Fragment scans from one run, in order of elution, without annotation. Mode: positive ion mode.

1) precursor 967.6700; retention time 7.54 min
• 108.8562 | 2.21
• 157.0476 | 10.25
• 213.0734 | 4.02
• 231.0843 | 4.55
• 247.1777 | 2.33
• 290.9197 | 2.22
• 302.3221 | 1.92
• 398.1797 | 2.31
• 715.5823 | 10.07
• 722.6733 | 2.33
• 777.5850 | 11.35
• 917.2792 | 2.31
• 967.6681 | 100.00

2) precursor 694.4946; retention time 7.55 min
• 327.0785 | 13.18
• 383.1410 | 30.00
• 439.2035 | 56.49
• 495.2659 | 100.00
• 551.3282 | 52.00
• 607.2972 | 2.69
• 607.3912 | 52.54
• 607.4880 | 2.25
• 663.4526 | 33.35

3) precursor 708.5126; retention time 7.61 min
• 327.0793 | 8.26
• 383.1407 | 22.09
• 439.2036 | 45.56
• 495.2657 | 100.00
• 551.3284 | 46.90
• 596.4746 | 2.13
• 607.3914 | 50.88
• 663.4529 | 30.98

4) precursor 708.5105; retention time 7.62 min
• 134.9814 | 7.89
• 157.8727 | 3.69
• 179.0923 | 3.60
• 201.1620 | 3.13
• 327.0771 | 4.99
• 383.1381 | 25.27
• 430.2354 | 3.97
• 434.4347 | 3.75
• 439.2029 | 49.41
• 495.2656 | 100.00
• 551.3286 | 48.54
• 596.4658 | 8.07
• 607.3903 | 66.65
• 622.3580 | 3.78
• 663.4514 | 38.28

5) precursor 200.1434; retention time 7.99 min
• 89.9635 | 11.18
• 90.9475 | 9.31
• 99.9477 | 5.34
• 101.9633 | 4.68
• 107.9501 | 2.15
• 113.9632 | 7.26
• 115.9793 | 18.03
• 125.9606 | 2.84
• 131.9742 | 100.00
• 133.9892 | 7.87
• 141.9579 | 5.84
• 147.9691 | 10.84
• 149.9849 | 37.06
• 150.9551 | 5.49
• 155.9746 | 11.47
• 159.9692 | 44.07
• 172.0987 | 7.78
• 177.9557 | 7.87
• 177.9797 | 33.64
• 186.1141 | 14.56

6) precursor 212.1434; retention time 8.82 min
• 95.0492 | 23.67
• 141.0003 | 100.00
• 158.0270 | 49.22
• 190.9883 | 5.17

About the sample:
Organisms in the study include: Pseudomonas, Bacillus, Melon
Acquired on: Q Exactive
Material: soil
Treatment: uninoculated control
Title: bacterized plants
